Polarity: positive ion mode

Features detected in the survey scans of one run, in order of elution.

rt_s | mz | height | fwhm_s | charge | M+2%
684 | 1011.438 | 1.3e1 | 3 | - | -
685 | 158.965 | 4.8e1 | 3 | - | -
685 | 701.320 | 4.1e1 | 4 | - | -
685 | 184.982 | 2.3e1 | 10 | - | -
686 | 470.203 | 3.8e1 | 8 | - | -
686 | 130.969 | 1.8e1 | 8 | - | -
686 | 370.142 | 1.8e1 | 6 | - | -
686 | 113.966 | 3.5e1 | 4 | - | -
686 | 470.212 | 3.0e1 | 8 | - | -
686 | 158.005 | 2.2e1 | 10 | - | -
687 | 460.252 | 6.5e1 | 8 | - | -
687 | 488.215 | 7.6e1 | 5 | - | -
687 | 489.228 | 6.4e1 | 5 | 1 | -
687 | 984.474 | 5.1e1 | 8 | - | -
687 | 141.969 | 4.5e1 | 3 | - | -
687 | 558.118 | 3.3e1 | 4 | - | -
687 | 528.207 | 2.8e1 | 10 | - | -
687 | 143.963 | 2.0e1 | 6 | - | -
688 | 983.445 | 2.5e1 | 5 | - | -
688 | 541.716 | 2.0e1 | 6 | - | -
688 | 526.237 | 1.4e1 | 4 | - | -
689 | 530.211 | 1.7e1 | 6 | - | -
690 | 527.204 | 7.2e1 | 7 | - | -
690 | 452.213 | 6.7e1 | 10 | - | -
690 | 561.142 | 4.7e1 | 5 | - | -
690 | 558.133 | 3.6e1 | 4 | - | -
690 | 1011.423 | 3.4e1 | 6 | - | -
690 | 1013.444 | 1.9e1 | 3 | - | -
690 | 997.534 | 2.7e1 | 6 | - | -
690 | 998.521 | 1.7e1 | 4 | - | -
691 | 412.185 | 4.1e1 | 4 | - | -
691 | 508.237 | 3.2e1 | 10 | - | -
691 | 1009.422 | 1.6e1 | 7 | - | -
691 | 984.462 | 5.2e1 | 6 | - | -
691 | 505.222 | 5.2e1 | 10 | - | -
691 | 259.200 | 3.6e1 | 4 | - | -
691 | 128.954 | 1.9e1 | 7 | - | -
691 | 1027.480 | 1.3e1 | 4 | - | -
692 | 543.283 | 3.9e1 | 7 | - | -
692 | 288.619 | 2.0e1 | 7 | - | -
